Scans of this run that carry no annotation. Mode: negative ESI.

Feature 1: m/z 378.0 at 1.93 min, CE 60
376.3 [47]  282.0 [29]  238.1 [76]  175.0 [100]  169.0 [26]  145.8 [29]  115.2 [29]  105.6 [23]  93.3 [20]  77.1 [20]

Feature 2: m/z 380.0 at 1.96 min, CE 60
238.1 [90]  175.0 [100]  145.8 [38]  115.2 [33]  115.2 [43]  105.6 [28]  93.4 [24]  93.3 [30]  77.1 [24]  77.1 [27]

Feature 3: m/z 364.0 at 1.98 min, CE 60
362.1 [80]  294.1 [59]  267.0 [23]  266.0 [56]  265.0 [22]  202.1 [57]  201.1 [53]  200.1 [25]  198.0 [100]  145.8 [22]

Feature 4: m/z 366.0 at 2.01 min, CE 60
366.1 [62]  285.0 [83]  145.8 [89]  115.2 [68]  115.2 [100]  115.2 [55]  105.6 [68]  93.3 [55]  93.3 [67]  77.1 [58]

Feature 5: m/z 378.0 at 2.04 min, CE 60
376.3 [67]  175.0 [100]  169.0 [29]  145.8 [34]  115.3 [25]  115.2 [35]  105.6 [23]  93.3 [25]  77.2 [23]  77.1 [23]

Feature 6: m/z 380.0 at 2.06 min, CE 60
378.2 [19]  282.0 [19]  269.1 [13]  175.0 [100]  145.8 [19]  115.3 [14]  115.2 [17]  93.3 [14]  77.1 [15]  66.0 [11]

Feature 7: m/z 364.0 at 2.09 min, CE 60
307.1 [17]  294.1 [49]  268.1 [25]  266.0 [40]  246.1 [18]  198.0 [100]  164.9 [26]  145.8 [23]  115.2 [24]  77.1 [18]

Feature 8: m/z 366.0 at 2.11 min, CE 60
366.1 [35]  329.0 [38]  285.0 [100]  268.1 [66]  145.8 [58]  115.2 [58]  105.6 [39]  101.3 [33]  93.3 [40]  77.1 [43]

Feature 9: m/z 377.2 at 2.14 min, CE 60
377.2 [100]  282.0 [36]  280.1 [50]  175.0 [84]  169.0 [24]  145.8 [28]  115.3 [22]  115.2 [29]  105.6 [20]  93.3 [21]

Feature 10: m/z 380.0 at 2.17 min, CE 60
378.2 [25]  284.1 [16]  282.0 [24]  175.0 [100]  145.8 [26]  115.2 [27]  105.6 [20]  101.3 [16]  93.3 [19]  77.2 [19]

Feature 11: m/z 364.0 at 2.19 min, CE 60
307.1 [24]  294.1 [56]  266.0 [25]  198.0 [100]  164.9 [41]  145.8 [34]  115.3 [23]  115.2 [31]  93.3 [24]  77.1 [23]

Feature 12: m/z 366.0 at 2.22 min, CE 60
366.1 [100]  307.1 [57]  285.0 [60]  145.8 [98]  115.2 [100]  105.6 [71]  101.3 [53]  93.3 [67]  77.1 [69]  66.0 [47]

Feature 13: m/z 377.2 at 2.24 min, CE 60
377.2 [100]  280.0 [26]  175.0 [67]  169.0 [17]  145.8 [13]  145.8 [13]  115.3 [10]  115.2 [15]  93.3 [10]  77.1 [10]

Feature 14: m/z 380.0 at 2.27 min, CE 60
378.2 [32]  175.0 [100]  145.8 [24]  115.2 [19]  115.2 [26]  105.6 [16]  93.3 [16]  93.3 [16]  77.1 [18]  77.1 [15]

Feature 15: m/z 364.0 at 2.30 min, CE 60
294.1 [43]  266.0 [27]  198.0 [100]  164.9 [27]  145.8 [43]  115.3 [32]  115.2 [49]  105.6 [31]  93.3 [33]  77.1 [32]

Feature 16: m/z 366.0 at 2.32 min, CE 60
366.1 [100]  307.1 [33]  302.1 [28]  145.8 [55]  115.2 [49]  105.6 [35]  101.3 [26]  93.3 [36]  77.1 [35]  66.0 [27]

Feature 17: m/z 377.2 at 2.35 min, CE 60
377.2 [100]  280.0 [17]  175.0 [51]  169.0 [14]  145.8 [14]  115.2 [12]  115.2 [15]  93.3 [9]  93.3 [10]  77.1 [9]

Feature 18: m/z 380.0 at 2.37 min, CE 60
378.2 [34]  373.3 [10]  175.0 [100]  145.8 [17]  115.2 [17]  105.6 [12]  101.3 [9]  93.3 [13]  77.1 [12]  77.1 [11]

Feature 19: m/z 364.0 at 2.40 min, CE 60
294.1 [64]  246.1 [78]  198.0 [100]  164.9 [49]  145.8 [57]  115.2 [47]  115.2 [65]  93.3 [45]  77.1 [43]  77.1 [44]

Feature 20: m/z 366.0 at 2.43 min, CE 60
366.1 [100]  307.1 [37]  302.1 [34]  239.1 [40]  145.8 [48]  115.2 [52]  105.6 [35]  101.3 [28]  93.3 [32]  77.1 [34]

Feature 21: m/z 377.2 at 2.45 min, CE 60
377.2 [100]  175.0 [37]  169.0 [10]  145.8 [10]  115.2 [7]  115.2 [11]  105.6 [7]  93.3 [8]  77.1 [6]  77.1 [6]

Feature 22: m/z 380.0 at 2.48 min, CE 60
378.2 [56]  373.3 [11]  252.0 [17]  175.0 [100]  145.8 [19]  115.2 [12]  115.2 [19]  105.6 [12]  93.3 [13]  77.1 [13]

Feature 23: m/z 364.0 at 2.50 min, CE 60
362.2 [52]  294.1 [60]  198.0 [100]  164.9 [48]  159.0 [49]  145.8 [61]  115.2 [64]  105.6 [44]  93.3 [48]  77.1 [41]

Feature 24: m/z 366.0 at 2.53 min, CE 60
366.1 [100]  307.1 [30]  302.1 [26]  145.8 [41]  115.2 [40]  105.6 [27]  101.3 [21]  93.3 [33]  77.1 [28]  66.0 [18]

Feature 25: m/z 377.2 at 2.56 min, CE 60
377.2 [100]  375.2 [6]  341.1 [6]  175.0 [15]  169.0 [5]  145.8 [6]  115.2 [4]  115.2 [6]  105.6 [4]  93.3 [5]

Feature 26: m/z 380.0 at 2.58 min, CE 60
378.2 [96]  341.1 [9]  175.0 [100]  145.8 [13]  115.2 [9]  115.2 [14]  105.6 [9]  93.3 [9]  77.1 [8]  77.1 [8]

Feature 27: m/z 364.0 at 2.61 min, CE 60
307.1 [44]  294.1 [55]  198.0 [100]  164.9 [59]  159.0 [45]  145.8 [68]  115.2 [47]  115.2 [68]  105.6 [52]  93.3 [52]

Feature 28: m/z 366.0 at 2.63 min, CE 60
366.1 [100]  329.1 [25]  307.1 [20]  302.1 [37]  145.8 [24]  115.2 [18]  115.2 [25]  115.2 [15]  93.3 [15]  93.3 [15]

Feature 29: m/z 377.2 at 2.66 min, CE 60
377.3 [1]  377.2 [100]  375.2 [40]  169.0 [1]  145.8 [1]  115.2 [1]  93.3 [1]  77.2 [1]  77.1 [1]  66.0 [1]

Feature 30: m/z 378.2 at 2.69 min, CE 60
378.2 [100]  373.4 [4]  175.0 [43]  145.8 [5]  115.2 [6]  105.6 [4]  93.3 [4]  77.2 [4]  77.1 [4]  66.0 [3]

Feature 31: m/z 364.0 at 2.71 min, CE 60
302.1 [69]  198.0 [100]  164.9 [71]  159.0 [65]  145.8 [84]  115.2 [56]  115.2 [94]  105.6 [58]  93.3 [67]  77.1 [57]

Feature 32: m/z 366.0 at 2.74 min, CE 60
366.1 [100]  302.1 [26]  145.8 [23]  115.3 [16]  115.2 [25]  115.2 [13]  105.6 [16]  93.3 [17]  77.2 [15]  77.1 [17]

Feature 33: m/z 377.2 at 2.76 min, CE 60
377.3 [5]  377.2 [100]  375.2 [14]  175.0 [20]  169.0 [7]  145.8 [7]  115.2 [7]  105.6 [5]  93.3 [5]  77.1 [6]

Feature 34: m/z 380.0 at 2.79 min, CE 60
378.2 [64]  373.4 [9]  175.0 [100]  145.9 [9]  145.8 [17]  115.3 [11]  115.2 [16]  105.6 [10]  93.3 [11]  77.1 [10]

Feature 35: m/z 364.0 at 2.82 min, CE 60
302.1 [100]  198.0 [77]  164.9 [63]  159.0 [92]  145.8 [85]  115.3 [57]  115.2 [86]  105.6 [61]  93.3 [64]  77.1 [62]

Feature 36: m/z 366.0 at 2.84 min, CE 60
366.1 [100]  302.1 [28]  145.8 [20]  115.2 [14]  115.2 [20]  105.6 [14]  93.3 [11]  93.3 [14]  77.1 [12]  77.1 [13]

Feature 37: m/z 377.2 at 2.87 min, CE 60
377.3 [4]  377.2 [100]  375.2 [48]  175.0 [4]  169.0 [2]  145.8 [3]  145.8 [2]  115.2 [2]  115.2 [2]  115.2 [2]

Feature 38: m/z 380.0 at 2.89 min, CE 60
380.1 [12]  378.2 [65]  175.0 [100]  145.8 [19]  115.2 [15]  115.2 [21]  105.6 [13]  93.3 [14]  77.1 [12]  77.1 [14]

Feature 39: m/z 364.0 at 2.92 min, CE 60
305.2 [37]  302.1 [100]  293.9 [35]  249.9 [34]  198.0 [55]  164.9 [33]  159.0 [58]  145.8 [46]  115.2 [44]  115.2 [43]

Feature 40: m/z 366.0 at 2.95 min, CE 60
366.1 [100]  302.1 [29]  145.8 [13]  115.2 [12]  115.2 [15]  105.6 [9]  93.3 [8]  93.3 [9]  77.1 [9]  77.1 [8]

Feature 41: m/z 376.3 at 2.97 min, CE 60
376.2 [100]  175.0 [9]  169.0 [2]  145.8 [3]  115.2 [2]  115.2 [3]  105.6 [2]  93.3 [3]  77.1 [2]  77.1 [3]

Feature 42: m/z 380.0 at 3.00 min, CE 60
380.1 [11]  380.1 [19]  225.0 [66]  175.0 [100]  145.8 [17]  115.2 [13]  115.2 [13]  115.2 [17]  105.6 [11]  93.3 [12]

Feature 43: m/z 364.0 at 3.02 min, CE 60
302.1 [100]  295.9 [33]  293.9 [60]  249.9 [48]  198.0 [39]  159.0 [44]  145.8 [36]  115.2 [41]  105.6 [27]  93.3 [32]

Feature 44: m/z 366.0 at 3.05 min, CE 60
366.1 [100]  302.1 [29]  145.8 [8]  115.2 [8]  105.6 [6]  101.3 [5]  101.3 [6]  93.3 [6]  77.1 [5]  77.1 [5]

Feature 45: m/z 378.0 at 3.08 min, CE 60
376.2 [94]  375.2 [100]  145.8 [2]  115.2 [1]  115.2 [2]  115.2 [1]  105.6 [1]  105.6 [1]  101.3 [1]  93.3 [1]

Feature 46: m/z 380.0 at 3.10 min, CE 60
380.1 [15]  175.0 [100]  145.8 [20]  115.2 [21]  105.6 [16]  101.3 [13]  101.3 [12]  93.3 [12]  93.3 [13]  77.1 [13]

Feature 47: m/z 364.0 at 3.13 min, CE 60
302.1 [100]  282.1 [9]  198.0 [8]  159.0 [18]  145.8 [11]  115.2 [7]  115.2 [10]  105.6 [8]  93.3 [8]  77.1 [7]

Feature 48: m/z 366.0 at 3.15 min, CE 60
366.1 [100]  302.1 [27]  282.1 [3]  145.8 [4]  115.2 [4]  105.6 [3]  101.3 [3]  93.3 [4]  77.1 [3]  66.0 [3]

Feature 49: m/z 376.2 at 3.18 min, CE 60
376.2 [100]  175.0 [1]  145.8 [2]  115.2 [1]  115.2 [2]  105.6 [2]  101.2 [1]  93.3 [1]  93.3 [1]  77.1 [1]

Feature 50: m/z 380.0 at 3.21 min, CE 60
380.1 [29]  373.3 [8]  316.1 [8]  175.0 [100]  145.8 [14]  115.2 [13]  105.6 [11]  105.6 [8]  93.3 [10]  77.1 [9]

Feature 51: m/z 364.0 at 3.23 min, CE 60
307.1 [29]  302.1 [100]  198.0 [30]  159.0 [33]  145.8 [27]  115.2 [18]  115.2 [26]  105.6 [21]  93.3 [19]  77.1 [18]

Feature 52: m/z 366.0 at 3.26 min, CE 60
366.1 [100]  307.1 [8]  302.1 [31]  145.8 [8]  115.2 [6]  115.2 [10]  115.2 [6]  105.6 [8]  93.3 [7]  77.1 [6]

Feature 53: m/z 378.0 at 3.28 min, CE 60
376.3 [100]  175.0 [100]  169.0 [24]  145.8 [20]  115.2 [14]  115.2 [21]  115.2 [14]  105.6 [16]  101.2 [13]  93.3 [15]

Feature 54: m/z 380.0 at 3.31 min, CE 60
380.1 [35]  316.1 [11]  175.0 [100]  145.8 [12]  115.2 [12]  105.6 [10]  93.3 [8]  93.3 [9]  77.1 [7]  66.0 [7]

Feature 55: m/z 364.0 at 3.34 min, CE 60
302.1 [89]  249.1 [70]  198.0 [74]  159.0 [66]  145.8 [100]  115.2 [67]  115.2 [97]  105.6 [79]  93.3 [77]  77.1 [74]

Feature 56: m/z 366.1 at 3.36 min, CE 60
366.1 [100]  364.2 [16]  349.2 [17]  307.1 [22]  302.1 [34]  145.8 [18]  115.2 [13]  115.2 [17]  115.2 [13]  105.6 [14]

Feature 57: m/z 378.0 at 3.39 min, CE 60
376.3 [37]  175.0 [100]  169.0 [26]  145.8 [22]  115.2 [15]  115.2 [23]  105.6 [19]  101.3 [14]  93.3 [17]  77.1 [18]

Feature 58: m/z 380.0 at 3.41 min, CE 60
380.1 [60]  316.1 [20]  311.1 [18]  253.1 [21]  175.0 [100]  145.8 [18]  115.2 [12]  115.2 [17]  105.6 [14]  93.3 [13]

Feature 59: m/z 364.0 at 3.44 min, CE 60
364.2 [80]  307.1 [100]  294.2 [65]  269.1 [94]  237.1 [94]  198.0 [82]  159.0 [71]  145.8 [84]  115.2 [79]  105.6 [66]

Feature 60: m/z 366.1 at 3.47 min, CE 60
366.1 [100]  364.2 [30]  349.2 [23]  307.1 [39]  302.1 [29]  145.8 [21]  115.2 [15]  115.2 [22]  105.6 [18]  93.3 [15]

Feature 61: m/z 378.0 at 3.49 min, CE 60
376.3 [33]  316.1 [22]  175.0 [100]  169.0 [34]  145.8 [30]  115.2 [21]  115.2 [32]  105.6 [26]  93.3 [25]  77.1 [22]

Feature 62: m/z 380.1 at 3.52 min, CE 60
380.1 [100]  373.3 [17]  316.1 [24]  175.0 [85]  145.8 [29]  115.2 [32]  105.6 [26]  101.3 [20]  93.3 [26]  77.1 [23]

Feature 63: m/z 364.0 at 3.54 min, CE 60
364.2 [69]  362.2 [100]  307.1 [82]  156.1 [53]  145.8 [68]  115.2 [51]  115.2 [64]  105.6 [55]  93.3 [55]  77.1 [47]

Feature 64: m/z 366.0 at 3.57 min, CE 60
366.1 [100]  364.2 [78]  349.2 [55]  307.1 [76]  145.8 [45]  115.2 [34]  115.2 [39]  115.2 [36]  105.6 [35]  79.0 [38]

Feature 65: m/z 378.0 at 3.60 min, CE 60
376.3 [28]  316.1 [41]  175.0 [100]  169.0 [39]  145.8 [38]  115.2 [36]  105.6 [29]  101.3 [23]  93.3 [28]  77.1 [25]

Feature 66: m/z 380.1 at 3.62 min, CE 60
380.1 [100]  316.1 [26]  311.2 [8]  175.0 [48]  145.8 [8]  145.8 [8]  115.2 [8]  115.2 [9]  105.6 [7]  77.1 [7]

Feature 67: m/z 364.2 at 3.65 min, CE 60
364.2 [100]  349.2 [50]  307.1 [76]  297.2 [54]  159.0 [36]  145.8 [40]  115.2 [41]  105.6 [33]  79.0 [41]  77.1 [33]

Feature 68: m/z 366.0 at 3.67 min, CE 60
366.1 [71]  364.2 [100]  349.2 [45]  307.1 [81]  297.2 [42]  145.8 [40]  115.2 [44]  105.6 [31]  93.3 [32]  79.0 [55]

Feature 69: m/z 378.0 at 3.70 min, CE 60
376.3 [14]  316.1 [100]  311.2 [18]  175.0 [96]  169.0 [24]  145.8 [16]  115.2 [13]  115.2 [16]  105.6 [13]  93.3 [12]

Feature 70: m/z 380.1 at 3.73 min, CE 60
380.1 [100]  317.1 [4]  316.1 [29]  311.2 [8]  269.1 [5]  175.0 [36]  145.8 [6]  115.2 [4]  115.2 [6]  105.6 [5]

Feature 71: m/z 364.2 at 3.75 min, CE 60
364.2 [100]  349.2 [30]  307.1 [56]  297.2 [33]  198.0 [13]  159.0 [21]  145.8 [15]  115.2 [16]  105.6 [15]  79.0 [30]

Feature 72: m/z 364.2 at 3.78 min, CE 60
364.2 [100]  349.2 [35]  307.1 [55]  297.2 [33]  177.2 [24]  145.8 [22]  115.2 [24]  105.6 [19]  93.3 [16]  79.0 [48]

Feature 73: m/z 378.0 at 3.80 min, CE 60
376.3 [13]  311.2 [30]  175.0 [100]  169.0 [33]  145.8 [19]  115.2 [10]  115.2 [18]  105.6 [15]  93.3 [14]  77.1 [12]

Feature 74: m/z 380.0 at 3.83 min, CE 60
380.1 [27]  311.2 [33]  269.1 [42]  175.0 [100]  145.8 [13]  115.2 [11]  115.2 [14]  105.6 [11]  93.3 [11]  77.1 [10]

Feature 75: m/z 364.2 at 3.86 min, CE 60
364.2 [100]  349.2 [24]  307.1 [40]  297.2 [26]  159.0 [14]  145.8 [14]  115.2 [15]  105.6 [11]  93.3 [11]  79.0 [34]

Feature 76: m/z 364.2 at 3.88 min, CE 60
364.2 [100]  349.2 [34]  307.1 [56]  297.2 [32]  269.1 [13]  145.8 [13]  115.2 [12]  105.6 [10]  93.3 [9]  79.0 [49]

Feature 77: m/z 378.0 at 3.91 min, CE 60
311.2 [63]  175.0 [100]  169.0 [32]  145.8 [10]  145.8 [18]  115.2 [12]  115.2 [19]  105.6 [14]  93.3 [13]  77.1 [11]

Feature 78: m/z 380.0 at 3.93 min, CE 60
380.1 [10]  312.2 [11]  311.2 [63]  269.1 [13]  233.1 [15]  175.0 [100]  145.8 [14]  115.2 [10]  115.2 [15]  105.6 [10]

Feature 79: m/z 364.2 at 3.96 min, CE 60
364.2 [100]  349.2 [23]  307.1 [34]  297.2 [26]  277.1 [11]  214.1 [8]  159.0 [11]  145.8 [9]  115.2 [10]  79.0 [37]

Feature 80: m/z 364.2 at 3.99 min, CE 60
364.2 [100]  349.2 [30]  307.1 [57]  297.2 [30]  277.1 [7]  145.8 [9]  115.2 [9]  105.6 [7]  79.0 [53]  77.1 [7]

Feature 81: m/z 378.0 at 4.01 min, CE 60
378.2 [23]  376.2 [19]  311.2 [100]  175.0 [77]  169.0 [36]  145.8 [26]  115.2 [21]  115.2 [27]  105.6 [21]  93.3 [18]

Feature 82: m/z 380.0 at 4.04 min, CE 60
378.2 [18]  312.2 [16]  311.2 [100]  233.1 [80]  175.0 [72]  145.8 [19]  115.2 [15]  115.2 [20]  105.6 [15]  93.3 [15]

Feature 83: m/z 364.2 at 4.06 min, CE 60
364.2 [100]  349.2 [19]  307.1 [31]  297.2 [22]  277.1 [10]  214.1 [17]  159.0 [6]  145.8 [8]  115.2 [8]  79.0 [38]

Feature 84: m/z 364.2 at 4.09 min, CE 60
364.2 [100]  349.2 [37]  308.1 [6]  307.1 [71]  297.2 [28]  145.8 [7]  115.2 [5]  115.2 [8]  105.6 [6]  79.0 [54]

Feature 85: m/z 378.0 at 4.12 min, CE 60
378.2 [19]  376.2 [12]  311.2 [100]  175.0 [69]  169.0 [20]  163.0 [13]  145.8 [13]  115.2 [12]  105.6 [12]  79.0 [14]

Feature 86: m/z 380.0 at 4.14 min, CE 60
378.2 [18]  312.2 [16]  311.2 [100]  233.1 [13]  175.0 [69]  145.8 [10]  115.2 [8]  115.2 [11]  105.6 [9]  93.3 [9]

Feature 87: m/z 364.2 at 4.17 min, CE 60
364.2 [100]  349.2 [16]  307.1 [27]  297.2 [21]  159.0 [7]  145.8 [6]  115.2 [5]  105.6 [5]  93.3 [4]  79.0 [35]

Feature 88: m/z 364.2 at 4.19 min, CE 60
364.2 [100]  350.2 [4]  349.2 [47]  308.1 [9]  307.1 [82]  298.2 [4]  297.2 [30]  145.8 [5]  115.2 [5]  79.0 [59]

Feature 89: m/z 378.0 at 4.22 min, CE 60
378.2 [20]  311.2 [100]  241.2 [12]  175.0 [57]  169.0 [17]  163.0 [19]  161.0 [9]  145.8 [9]  115.2 [9]  79.0 [12]

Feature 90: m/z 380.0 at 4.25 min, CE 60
378.2 [20]  312.2 [20]  311.2 [100]  175.0 [69]  163.0 [9]  145.8 [9]  115.2 [9]  105.6 [7]  93.3 [7]  79.0 [8]

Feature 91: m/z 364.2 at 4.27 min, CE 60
364.2 [100]  362.1 [6]  349.2 [18]  307.1 [30]  297.2 [23]  159.0 [7]  145.8 [4]  115.2 [4]  105.6 [4]  79.0 [45]

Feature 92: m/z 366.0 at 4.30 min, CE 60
366.2 [45]  364.2 [87]  350.2 [5]  349.2 [57]  308.1 [5]  308.1 [8]  307.1 [100]  297.2 [30]  115.2 [5]  79.0 [52]

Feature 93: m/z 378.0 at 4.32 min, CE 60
378.2 [26]  376.2 [33]  311.2 [100]  309.2 [13]  175.0 [56]  169.0 [22]  163.0 [49]  161.0 [29]  115.2 [7]  79.0 [26]

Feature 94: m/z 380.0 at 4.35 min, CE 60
378.2 [23]  312.2 [18]  311.2 [100]  175.0 [50]  163.0 [10]  145.8 [7]  115.2 [6]  115.2 [8]  105.6 [6]  79.0 [10]

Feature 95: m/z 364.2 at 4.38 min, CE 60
364.2 [100]  159.0 [1]  145.8 [1]  145.8 [2]  115.2 [2]  105.6 [1]  97.0 [1]  93.3 [1]  79.0 [39]  66.0 [1]

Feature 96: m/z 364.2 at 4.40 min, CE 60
364.2 [100]  349.2 [15]  307.1 [27]  298.2 [1]  297.2 [19]  145.8 [1]  115.2 [1]  97.0 [1]  79.0 [56]

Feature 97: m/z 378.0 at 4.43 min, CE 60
378.2 [24]  376.2 [16]  311.2 [100]  309.2 [23]  265.2 [7]  175.0 [38]  169.0 [17]  163.0 [12]  161.0 [7]  79.0 [18]

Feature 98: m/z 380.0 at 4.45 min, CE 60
380.3 [4]  378.2 [19]  321.2 [4]  312.2 [16]  311.2 [100]  175.0 [34]  145.8 [5]  115.2 [4]  93.3 [4]  79.0 [9]

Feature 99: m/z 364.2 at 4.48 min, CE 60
364.2 [100]  159.0 [1]  145.8 [2]  115.2 [1]  115.2 [2]  105.6 [1]  101.2 [1]  93.3 [1]  79.0 [38]  77.1 [1]

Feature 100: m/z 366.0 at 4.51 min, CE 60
366.2 [100]  364.2 [83]  349.2 [38]  308.1 [3]  307.1 [68]  297.2 [11]  145.8 [3]  115.2 [2]  105.6 [2]  79.0 [70]

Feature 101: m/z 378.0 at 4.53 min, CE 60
378.2 [23]  376.2 [5]  311.2 [100]  309.2 [6]  193.9 [7]  175.0 [24]  169.0 [7]  163.0 [15]  161.0 [8]  79.0 [12]

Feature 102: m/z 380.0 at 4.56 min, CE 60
380.3 [3]  378.2 [21]  312.2 [16]  311.2 [12]  311.2 [100]  175.0 [22]  163.0 [3]  145.8 [3]  115.2 [3]  79.0 [9]

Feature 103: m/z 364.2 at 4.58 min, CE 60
364.2 [100]  349.2 [14]  307.1 [24]  297.2 [4]  297.2 [7]  159.0 [4]  145.8 [4]  115.2 [4]  105.6 [3]  79.0 [38]

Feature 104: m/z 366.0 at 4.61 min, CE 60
366.2 [68]  364.2 [46]  350.2 [5]  349.2 [61]  308.1 [3]  308.1 [9]  307.1 [100]  297.2 [5]  297.2 [5]  79.0 [42]

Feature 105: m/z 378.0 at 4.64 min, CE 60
378.2 [43]  375.2 [3]  311.2 [100]  175.0 [18]  169.0 [4]  163.0 [4]  145.8 [4]  115.2 [4]  105.6 [3]  79.0 [19]

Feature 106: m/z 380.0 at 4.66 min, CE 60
380.3 [5]  378.2 [35]  312.2 [18]  311.2 [3]  311.2 [100]  175.0 [22]  145.8 [3]  115.2 [3]  105.6 [3]  79.0 [18]

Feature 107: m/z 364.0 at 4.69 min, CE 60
364.2 [82]  362.2 [5]  349.2 [64]  307.1 [100]  297.2 [12]  297.2 [9]  159.0 [5]  145.8 [5]  115.2 [5]  79.0 [31]

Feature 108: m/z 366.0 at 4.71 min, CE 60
366.2 [27]  364.2 [22]  350.2 [5]  349.2 [59]  308.1 [4]  308.1 [8]  307.1 [100]  297.2 [3]  297.2 [3]  79.0 [19]

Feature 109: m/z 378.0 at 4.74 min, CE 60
378.2 [55]  311.2 [100]  175.0 [57]  169.0 [13]  145.8 [6]  115.2 [5]  115.2 [5]  115.2 [6]  105.0 [7]  79.0 [27]

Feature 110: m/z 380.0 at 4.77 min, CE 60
380.3 [20]  378.2 [53]  312.2 [14]  311.2 [100]  175.0 [67]  145.8 [8]  115.2 [8]  105.6 [6]  93.3 [6]  79.0 [27]

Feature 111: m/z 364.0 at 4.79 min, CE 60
364.3 [5]  364.2 [47]  362.2 [12]  349.2 [64]  319.3 [4]  307.1 [100]  297.2 [6]  159.0 [4]  115.2 [4]  79.0 [16]

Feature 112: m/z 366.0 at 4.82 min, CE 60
366.2 [14]  364.2 [12]  350.2 [5]  349.2 [58]  308.1 [4]  308.1 [6]  307.1 [100]  297.2 [3]  249.2 [3]  79.0 [9]

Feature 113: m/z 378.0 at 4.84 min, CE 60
378.2 [48]  311.2 [100]  175.0 [79]  169.0 [7]  145.8 [12]  115.2 [11]  105.6 [8]  105.0 [11]  101.2 [7]  79.0 [21]

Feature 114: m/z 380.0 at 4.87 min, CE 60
380.3 [13]  378.2 [41]  312.2 [17]  311.2 [100]  245.0 [8]  175.0 [82]  145.8 [9]  115.2 [10]  105.6 [7]  79.0 [20]

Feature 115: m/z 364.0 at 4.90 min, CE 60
364.3 [19]  364.2 [36]  362.2 [8]  349.2 [63]  321.3 [13]  307.1 [100]  297.2 [12]  279.3 [8]  277.3 [6]  79.0 [15]

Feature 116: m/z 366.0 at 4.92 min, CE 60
366.2 [7]  364.3 [7]  364.2 [7]  350.2 [3]  349.2 [61]  321.3 [4]  308.1 [5]  307.1 [100]  249.2 [3]  79.0 [5]

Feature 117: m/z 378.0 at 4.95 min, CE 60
378.2 [27]  311.2 [100]  175.0 [92]  169.0 [8]  145.8 [9]  115.2 [7]  115.2 [8]  115.2 [7]  105.0 [16]  79.0 [14]

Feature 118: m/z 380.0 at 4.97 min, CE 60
378.2 [27]  320.3 [10]  312.2 [15]  311.2 [94]  263.2 [15]  175.0 [100]  145.8 [11]  115.2 [12]  105.6 [9]  79.0 [13]

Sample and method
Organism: Homo sapiens
Mass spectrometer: Thermo Scientific LTQ Orbitrap XL
Sample: clinical group: sepsis-induced direct ARDS; method: S1P LC-MS/MS; material: serum; factor: pARDS
Data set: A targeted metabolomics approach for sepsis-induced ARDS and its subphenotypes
